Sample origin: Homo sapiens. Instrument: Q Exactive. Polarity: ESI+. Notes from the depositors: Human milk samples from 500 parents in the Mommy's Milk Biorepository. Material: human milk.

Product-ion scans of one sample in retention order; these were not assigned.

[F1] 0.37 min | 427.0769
[98.9753, 9],
[158.9967, 13],
[170.9967, 27],
[189.0072, 9],
[201.0072, 9],
[219.0179, 11],
[261.0286, 100],
[262.0316, 9],
[279.0391, 73],
[321.0498, 26]

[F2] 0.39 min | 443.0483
[174.9691, 51],
[186.9691, 13],
[198.9690, 39],
[210.9691, 21],
[216.9796, 8],
[234.9901, 9],
[277.0009, 100],
[278.0039, 11],
[289.0005, 7],
[397.0438, 9]

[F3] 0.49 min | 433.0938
[54.9998, 5],
[103.0774, 6],
[105.8791, 6],
[256.3050, 5],
[263.0729, 6],
[267.0456, 11],
[277.0008, 5],
[365.1059, 100],
[366.1085, 16],
[395.3120, 6]

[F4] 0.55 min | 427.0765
[91.8908, 12],
[170.9966, 25],
[185.0121, 8],
[189.0070, 11],
[201.0074, 7],
[219.0181, 11],
[261.0284, 100],
[262.0317, 8],
[279.0388, 78],
[321.0491, 34]

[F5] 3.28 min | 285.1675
[74.0967, 7],
[80.9481, 19],
[82.9452, 7],
[91.8907, 8],
[95.0857, 8],
[142.9530, 7],
[170.8596, 7],
[190.1353, 7],
[205.1230, 8],
[285.1675, 100]

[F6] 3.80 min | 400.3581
[56.0162, 5],
[90.9769, 6],
[91.8894, 6],
[91.8919, 24],
[93.9227, 5],
[163.8035, 5],
[163.9398, 5],
[400.3578, 100]

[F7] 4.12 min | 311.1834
[73.0287, 4],
[91.8912, 5],
[107.9667, 4],
[156.0116, 6],
[156.0769, 8],
[204.0748, 3],
[272.2828, 4],
[277.2169, 4],
[303.0205, 4],
[311.1833, 100]

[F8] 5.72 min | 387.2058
[131.0018, 5],
[168.0530, 13],
[267.1628, 21],
[268.1665, 5],
[285.1739, 100],
[286.1773, 21],
[303.1846, 51],
[304.1878, 9],
[341.2004, 17],
[387.2052, 11]

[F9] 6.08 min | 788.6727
[86.0966, 11],
[124.9999, 5],
[184.0735, 100],
[185.0769, 11]

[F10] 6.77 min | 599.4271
[169.0498, 24],
[204.1387, 22],
[230.1178, 45],
[232.1335, 62],
[276.1233, 41],
[294.1336, 13],
[304.1183, 22],
[322.1288, 100],
[323.1324, 16],
[378.1917, 35]

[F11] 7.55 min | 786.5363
[241.0861, 56],
[269.0810, 84],
[287.0916, 56],
[315.0866, 68],
[333.0970, 100],
[351.1078, 58],
[379.1027, 92],
[389.1597, 55],
[435.1653, 47],
[445.2225, 49]

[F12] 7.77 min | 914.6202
[295.0972, 48],
[323.0923, 66],
[341.1026, 58],
[359.1136, 30],
[369.0972, 41],
[387.1078, 100],
[397.1650, 41],
[405.1186, 38],
[425.1604, 31],
[443.1705, 50]

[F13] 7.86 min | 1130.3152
[73.0471, 91],
[91.0575, 100],
[149.0450, 48],
[167.0554, 42],
[221.0846, 57],
[225.0432, 53],
[239.0953, 65],
[299.0621, 64],
[355.0700, 47],
[359.0281, 24]

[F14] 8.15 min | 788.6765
[67.0546, 3],
[81.0701, 5],
[86.0966, 11],
[95.0856, 4],
[124.9999, 5],
[184.0734, 100],
[185.0768, 10]
